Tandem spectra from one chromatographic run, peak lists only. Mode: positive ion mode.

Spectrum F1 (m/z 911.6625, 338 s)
911.6619,999
780.5500,570
651.5356,226
625.5220,94
726.5449,65
575.4956,63
184.0718,62
824.5887,54
627.5387,46
829.5508,39
894.5690,33
283.0203,28
88.1127,27
730.5354,25
853.6077,23
629.5407,21
343.1914,19
285.0214,18

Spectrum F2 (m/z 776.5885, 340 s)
718.5366,999
184.0725,213
340.2924,36
339.2899,36

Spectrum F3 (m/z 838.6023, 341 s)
780.5529,999
838.6001,321
578.5220,119
184.0735,107
561.5250,40
653.5442,37

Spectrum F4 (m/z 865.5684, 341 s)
649.5177,999
807.5712,796
865.5803,492
848.5429,196
184.0736,61
806.5718,54

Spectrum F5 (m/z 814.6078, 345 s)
756.5519,999
814.6039,251
184.0731,112

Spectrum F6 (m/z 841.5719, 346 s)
625.5175,999
841.5682,283
824.5400,208
783.5660,97
339.2893,40

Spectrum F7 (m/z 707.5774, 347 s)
184.0727,999
185.0759,471
705.2739,68
125.0004,57

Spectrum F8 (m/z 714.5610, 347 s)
573.4877,999
703.5734,199
184.0733,143
666.4822,60
706.5360,58

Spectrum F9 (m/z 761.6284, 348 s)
703.5728,999
184.0729,245
576.5043,30

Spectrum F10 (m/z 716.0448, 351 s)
707.5408,999
706.5368,709
708.5429,540
184.0728,348
703.5736,58
185.0758,45
698.5543,35
574.4891,32

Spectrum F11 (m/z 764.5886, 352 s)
706.5370,999
764.5801,218
623.5035,163
184.0737,143
579.5266,47

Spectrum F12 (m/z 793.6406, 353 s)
706.5374,999
184.0728,122
776.5482,30

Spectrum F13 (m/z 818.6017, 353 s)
602.5214,999
801.5486,263
601.5191,123
365.3041,101
339.2909,93
184.0733,47

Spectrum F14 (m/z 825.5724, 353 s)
609.5222,999
825.5700,592
808.5472,548
626.5212,95
102.0560,44
568.2970,37

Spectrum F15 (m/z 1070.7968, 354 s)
498.3350,999
732.5496,202
733.5583,101
706.5599,99
728.5124,76

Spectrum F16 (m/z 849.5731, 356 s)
732.5508,999
832.5502,473
633.5190,416
734.5546,252
184.0727,170
566.2867,156
733.5522,83
350.3066,77
102.0565,74
385.2739,71
222.0121,41
522.3217,30

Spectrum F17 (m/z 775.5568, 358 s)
775.5640,999
758.5312,890
559.5056,810
603.5317,288
518.2869,272
102.0564,201
492.2729,122
324.2892,82
337.2726,75
494.2923,59
350.3039,49
279.2682,47
576.5231,36
184.0717,36
311.2579,34
758.5895,32
758.5742,31
590.5330,31
717.5460,27

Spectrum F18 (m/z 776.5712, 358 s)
776.5698,999
635.4994,297
759.5318,101
184.0725,98
577.5164,85
560.5109,73
591.5345,48
732.5508,48
604.5439,18
519.2928,18
718.5762,17
102.0565,17
559.5123,15
493.2743,14
518.2892,10
604.5256,10
337.2726,9

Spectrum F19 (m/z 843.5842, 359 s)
627.5333,999
843.5847,303
826.5575,163

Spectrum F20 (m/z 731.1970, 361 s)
184.0727,999
185.0770,172
728.5711,89
729.5081,60
727.5685,57
728.5237,53
186.0774,50
729.5635,49
706.6082,42
706.5300,38
705.5900,38

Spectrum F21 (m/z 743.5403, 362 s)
732.5513,999
743.5508,840
184.0724,254
695.4605,137
571.4685,92
602.5093,69
684.4600,36
549.4905,35

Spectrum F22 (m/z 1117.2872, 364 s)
1117.3014,999
732.5573,119
733.5593,109
734.5599,102
735.5571,43
184.0747,27
720.5494,24
780.5456,21
751.5261,20
782.5474,20
759.5767,16
653.5435,16
476.3075,13
782.5793,12
732.6005,12
770.4925,10
722.5674,9
781.5565,9
1024.6996,8
756.5392,8
755.5341,7
754.5331,7
718.5923,7
758.5817,7
755.5536,7
742.5311,7
770.5779,7
1113.7233,6

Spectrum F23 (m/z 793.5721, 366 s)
577.5184,999
776.5428,164
793.5715,150
604.5387,83

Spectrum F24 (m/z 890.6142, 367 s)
630.5541,999
832.5831,300
613.5549,228
629.5501,166
873.5873,78
759.5745,65
184.0740,42

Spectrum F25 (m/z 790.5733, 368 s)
790.5640,999
732.5534,558
649.5180,351
184.0733,188
605.5419,129
604.5361,17

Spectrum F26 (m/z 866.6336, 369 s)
808.5860,999
866.6246,416
783.5721,159
681.5702,123
589.5551,116
184.0728,109
849.5851,47

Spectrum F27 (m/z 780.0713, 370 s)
759.5705,999
184.0728,699
758.5626,663
760.5673,516
721.4753,448
597.4839,358
591.5316,148
733.5591,113
185.0770,103
721.5575,87
146.9808,56
734.5466,44
625.5222,33

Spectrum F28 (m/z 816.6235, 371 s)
758.5676,999
631.5558,494
184.0731,121
630.5527,96
629.5492,71
675.5364,46

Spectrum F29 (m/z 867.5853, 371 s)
809.5872,999
651.5338,552
850.5626,101
184.0728,89
808.5846,74
590.5588,36

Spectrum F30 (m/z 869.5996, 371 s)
653.5494,999
869.5981,255
852.5721,186
782.5659,160
811.5945,77

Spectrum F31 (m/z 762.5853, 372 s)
762.5855,999
577.5191,199
184.0734,115
186.0782,30
185.0762,30
706.5415,17
187.0818,7

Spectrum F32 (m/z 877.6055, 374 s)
877.6039,999
661.5546,950
860.5789,878
594.3173,280
746.5667,244
102.0565,148
413.3022,116
350.3038,114
760.5723,93
692.5663,81
790.4849,62
184.0725,61
617.5446,61
759.5668,50
522.3209,45
817.4375,35
732.5535,32
649.5219,31
819.6043,31

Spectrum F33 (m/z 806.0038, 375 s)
747.5710,999
184.0727,272
784.5825,247
785.5870,245
786.5922,142
746.5733,62
759.5706,43
185.0776,38

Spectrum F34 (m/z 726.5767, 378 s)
708.5772,999
726.5844,740
546.5249,402
262.2527,219
528.5142,109
585.5154,86
264.2685,77
564.5358,64

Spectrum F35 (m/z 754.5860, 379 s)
538.5273,999
613.5173,538
737.5511,468
537.5255,138
184.0739,58
695.4658,49
571.4690,35

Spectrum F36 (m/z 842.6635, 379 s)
784.5836,999
184.0737,111
657.5696,35

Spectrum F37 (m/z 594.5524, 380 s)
594.5547,999
59.0647,124
378.3142,55
184.0744,10

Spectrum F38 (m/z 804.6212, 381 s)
746.5685,999
804.6106,970
184.0730,206
588.5396,62
787.5624,56

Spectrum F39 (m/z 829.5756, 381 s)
613.5547,999
812.5746,525
630.5545,112
784.5878,38
102.0549,34
644.5643,33
612.5443,31

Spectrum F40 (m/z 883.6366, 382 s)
606.5532,999
866.5813,188
605.5493,186

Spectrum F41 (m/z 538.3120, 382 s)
339.2888,999
538.3121,119
520.4984,114
102.0555,41

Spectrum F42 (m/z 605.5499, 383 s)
605.5497,999
389.3047,222
575.3029,198
588.3250,77
428.2541,30
117.0097,30
570.3211,20
265.2491,14
427.2541,13
347.1771,10
603.6117,8
267.2659,7

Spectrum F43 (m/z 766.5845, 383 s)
625.5168,999
339.2896,162
184.0733,114

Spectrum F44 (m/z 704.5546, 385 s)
704.5450,999
563.5031,648
184.0729,148

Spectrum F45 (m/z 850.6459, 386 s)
792.5886,999
735.5724,522
184.0725,164
734.5668,150
626.5239,70
790.4998,61
719.5795,60
651.5406,54
655.5697,46
222.0138,44
749.5151,43
651.5213,32
625.5184,31

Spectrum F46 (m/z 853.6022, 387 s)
637.5555,999
836.5811,629
853.6035,584
766.5623,112
654.5526,109
570.3209,106
102.0557,85
596.3358,47
736.5688,45
625.5252,41
389.3042,39
350.3047,38

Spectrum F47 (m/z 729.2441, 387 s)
588.5049,999
184.0715,565
711.5944,93

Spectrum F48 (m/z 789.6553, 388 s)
731.6080,999
604.5377,843
184.0740,318
605.5520,143
590.5558,129
603.5311,124
733.5550,62
601.5193,45
746.4835,42
730.5024,42
730.4756,32

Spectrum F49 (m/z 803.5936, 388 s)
786.5646,999
803.5905,954
587.5377,859
520.3016,251
102.0566,187
546.3196,162
745.5902,100
350.3045,98
339.2883,82
324.2942,65
518.2914,47
365.3047,41
618.5522,40
184.0753,35
522.3153,32

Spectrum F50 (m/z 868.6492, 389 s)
810.5986,999
683.5864,199
184.0730,99

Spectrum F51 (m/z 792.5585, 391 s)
651.5344,999
734.5698,538
184.0730,456
607.5576,300
606.5525,63
605.5503,44

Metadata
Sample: run type: pooled QC
Title: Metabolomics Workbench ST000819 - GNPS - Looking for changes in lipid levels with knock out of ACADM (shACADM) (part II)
